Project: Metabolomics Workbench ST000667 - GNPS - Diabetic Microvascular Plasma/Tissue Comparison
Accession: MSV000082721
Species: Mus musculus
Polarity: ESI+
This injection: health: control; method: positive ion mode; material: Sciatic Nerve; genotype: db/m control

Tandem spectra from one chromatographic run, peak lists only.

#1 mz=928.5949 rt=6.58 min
184.073:109 734.565:999 928.589:271

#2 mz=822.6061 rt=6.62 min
125.000:97 184.073:999 186.078:73 496.331:135 504.344:87 577.507:103 760.583:905 763.599:253 764.590:648 804.619:68

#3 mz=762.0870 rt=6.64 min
86.098:43 125.000:100 184.073:999 185.076:367 759.141:61

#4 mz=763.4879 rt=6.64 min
124.999:42 184.073:999 185.076:363 186.077:228

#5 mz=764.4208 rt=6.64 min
125.002:40 184.073:999 185.077:421 186.077:385 187.079:68 760.601:50 761.135:46 761.589:53

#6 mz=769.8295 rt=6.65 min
184.073:253 760.583:999 761.586:951

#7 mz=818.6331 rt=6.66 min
184.073:143 760.582:999 818.623:187

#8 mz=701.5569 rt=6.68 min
311.259:999 312.262:923 339.287:91 340.293:103 363.248:52 390.276:447 391.280:508 435.264:50 560.509:593 683.516:72

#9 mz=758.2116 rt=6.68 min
184.073:999 755.617:42

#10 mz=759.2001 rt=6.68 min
184.072:999 185.077:105 740.615:44

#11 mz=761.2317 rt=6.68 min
86.098:48 125.000:92 184.073:999 185.075:75 758.140:47

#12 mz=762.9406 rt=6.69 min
125.000:79 184.073:999 185.076:548 186.077:286 760.138:104

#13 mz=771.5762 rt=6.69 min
184.073:458 185.076:43 599.500:101 723.494:140 753.603:87 760.582:999 761.584:119 762.586:116 763.589:98

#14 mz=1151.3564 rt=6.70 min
184.073:53 723.492:62 760.582:789 761.583:62 782.562:999 1151.363:228

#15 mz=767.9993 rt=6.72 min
184.073:210 578.519:128 584.535:49 625.516:73 626.520:580 627.527:999 708.511:111 757.610:47 760.578:258 761.572:46

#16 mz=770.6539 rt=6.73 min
184.073:852 262.253:110 572.537:344 590.547:414 629.537:214 752.600:999 760.584:303 761.584:642 762.586:584 763.590:184

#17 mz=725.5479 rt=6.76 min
266.279:70 267.288:91 361.273:851 362.275:999 364.259:482 365.262:438 484.279:58 485.282:136 584.509:576 707.518:58

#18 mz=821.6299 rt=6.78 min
184.072:149 185.075:26 652.535:170 762.560:14 762.589:48 763.590:335 786.625:20 804.632:16 810.592:14 821.623:999

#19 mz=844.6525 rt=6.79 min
184.073:115 786.596:999 844.649:142

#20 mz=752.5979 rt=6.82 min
361.274:379 362.277:649 363.280:392 390.276:247 391.280:405 392.281:253 572.539:84 610.528:81 611.535:999 734.542:56

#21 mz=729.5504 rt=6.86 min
264.269:254 265.272:175 340.292:51 341.294:46 531.532:130 548.538:96 549.543:421 567.551:59 588.534:54 711.594:999

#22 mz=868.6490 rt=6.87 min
184.073:117 683.592:196 810.597:999

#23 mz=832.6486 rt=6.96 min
184.073:133 774.598:999 832.651:159

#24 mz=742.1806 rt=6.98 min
264.270:177 265.249:142 265.278:142 278.289:181 325.273:342 325.286:451 339.290:999 376.262:642 379.276:127 579.532:340

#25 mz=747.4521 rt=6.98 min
184.074:999 185.076:153 605.540:57 606.544:101

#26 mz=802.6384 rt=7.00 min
184.074:185 413.303:60 603.532:60 661.554:44 744.589:999

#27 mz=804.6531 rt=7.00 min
184.073:152 746.602:999 804.653:122

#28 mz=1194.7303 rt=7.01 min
937.104:77 1050.189:97 1087.334:85 1120.358:349 1120.693:168 1173.258:105 1177.708:78 1183.385:999 1183.719:309 1189.063:97

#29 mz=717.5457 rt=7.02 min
339.288:92 340.291:142 341.296:115 342.296:55 377.265:68 392.278:50 575.539:56 576.533:190 576.555:70 717.550:999

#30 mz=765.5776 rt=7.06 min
184.072:81 185.076:25 186.078:21 362.276:20 378.276:64 379.282:58 387.288:143 388.293:187 624.542:117 765.570:999
